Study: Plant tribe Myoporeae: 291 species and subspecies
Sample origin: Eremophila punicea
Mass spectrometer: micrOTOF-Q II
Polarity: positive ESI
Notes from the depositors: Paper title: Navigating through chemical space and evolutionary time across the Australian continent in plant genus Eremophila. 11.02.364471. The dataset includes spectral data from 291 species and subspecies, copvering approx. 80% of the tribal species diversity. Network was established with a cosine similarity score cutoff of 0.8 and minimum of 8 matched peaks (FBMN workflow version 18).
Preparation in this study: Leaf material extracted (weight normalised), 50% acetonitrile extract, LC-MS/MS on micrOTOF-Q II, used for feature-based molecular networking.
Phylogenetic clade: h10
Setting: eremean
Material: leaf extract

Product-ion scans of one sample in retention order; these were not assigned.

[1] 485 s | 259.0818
ProductMz  RelativeIntensity
241.0941  3
213.0945  5
198.0682  4
195.0782  4
185.0993  3
167.0863  3
149.0599  13
147.0823  8
142.0780  3
137.0241  28
135.0815  3
131.0505  4
129.0708  6
121.0642  13
119.0846  7
113.0216  4
107.0486  5
96.0191  4
95.0127  100
93.0710  9
91.0537  8
68.9972  5

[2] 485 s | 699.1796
ProductMz  RelativeIntensity
361.0880  11
340.1369  5
339.1019  41
332.0843  32
331.0781  86
329.1827  4
327.1547  6
322.1218  5
321.0842  4
316.0482  4
291.3265  5
219.0993  5
207.0643  22
195.0625  7
183.0741  4
181.0931  5
178.0606  8
177.0561  100
122.0785  5

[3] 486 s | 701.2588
ProductMz  RelativeIntensity
370.1241  2
362.0908  2
361.0791  2
342.1081  2
340.1115  4
339.1671  3
339.1053  23
332.0889  7
331.0800  15
328.1733  2
327.1568  4
321.0989  2
311.1801  2
295.1411  2
221.0767  2
207.0635  8
195.0674  10
179.0915  2
178.0580  6
177.0544  100
161.0528  2
145.0433  2

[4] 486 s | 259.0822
ProductMz  RelativeIntensity
241.0899  3
213.0908  4
198.0680  3
185.0960  3
167.0871  3
157.1003  3
149.0601  10
147.0813  5
142.0775  3
137.0244  21
135.0800  3
129.0700  3
123.0463  3
121.0648  12
119.0851  5
113.0229  4
97.0265  3
96.0159  4
95.0126  100
93.0694  9
91.0539  6
81.0326  4

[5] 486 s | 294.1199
ProductMz  RelativeIntensity
259.0945  29
241.0896  19
213.0906  17
211.0764  17
201.0897  17
183.0779  17
169.0674  14
163.0765  13
149.0585  55
147.0802  44
137.0594  20
137.0231  56
136.0858  14
135.0809  62
123.0427  37
121.0666  23
119.0857  13
113.0224  24
107.0854  28
95.0480  23
95.0132  100
91.0546  18

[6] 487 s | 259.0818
ProductMz  RelativeIntensity
241.0854  3
213.0908  5
198.0681  3
195.0816  3
185.0957  4
157.1000  2
149.0601  9
147.0810  6
137.0237  21
135.0801  3
129.0706  3
123.0441  3
121.0642  14
119.0858  5
113.0240  4
107.0843  3
96.0162  5
95.0126  100
93.0701  8
91.0544  6
81.0339  3
77.0370  3

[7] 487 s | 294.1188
ProductMz  RelativeIntensity
259.0978  20
241.0856  50
213.0935  21
201.0899  16
183.0779  31
169.0665  21
163.0773  23
155.0869  18
149.0597  52
147.0801  61
145.1000  14
141.0637  14
137.0635  20
137.0236  71
135.0826  28
123.0428  41
121.0632  32
113.0237  23
107.0854  22
95.0498  21
95.0124  100
91.0546  14

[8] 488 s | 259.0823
ProductMz  RelativeIntensity
241.0842  4
213.0908  4
198.0671  3
195.0813  2
185.0959  4
177.0530  3
167.0833  2
149.0601  9
147.0799  6
142.0772  2
137.0231  21
135.0800  3
129.0701  3
123.0431  3
121.0645  12
119.0848  5
113.0224  4
96.0158  5
95.0126  100
93.0698  9
91.0542  5
81.0335  4

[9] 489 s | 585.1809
ProductMz  RelativeIntensity
293.1044  72
276.0932  22
275.0901  76
259.0909  7
258.0791  12
257.0786  100
247.1242  7
239.0700  15
230.0858  6
229.0858  39
216.0691  10
215.0724  23
213.0900  14
197.0650  10
187.0773  35
183.0669  36
173.0895  7
171.0808  28
169.1414  7
165.0526  11
137.0657  6
137.0223  9

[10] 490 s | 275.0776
ProductMz  RelativeIntensity
215.0666  14
211.0689  12
201.0858  13
197.0603  17
187.0746  26
185.0979  11
183.0746  14
173.0983  12
171.0807  35
170.0692  47
169.0635  100
165.0651  15
159.0789  21
143.0884  21
141.0701  61
137.0270  14
135.0761  18
131.0853  21
128.0612  28
123.0434  12
119.0497  12
91.0519  11

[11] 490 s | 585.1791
ProductMz  RelativeIntensity
294.1066  13
293.0994  87
276.0910  16
275.0874  87
259.0864  5
258.0804  11
257.0800  100
247.0965  7
239.0706  27
230.0878  6
229.0830  55
215.0687  27
213.0907  19
197.0597  30
191.0700  6
187.0750  35
185.0979  8
183.0635  33
171.0830  18
165.0501  21
163.0736  5
137.0570  10

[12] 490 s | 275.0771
ProductMz  RelativeIntensity
212.0749  11
211.0728  8
197.0628  25
187.0771  33
186.0958  7
171.0851  15
170.0726  17
169.0647  100
159.0777  17
145.0636  11
143.0884  26
141.0692  54
137.0269  11
131.0843  14
129.0759  7
128.0612  30
123.0452  8
119.0522  8
115.0530  14
105.0720  7
95.0167  7
91.0522  8
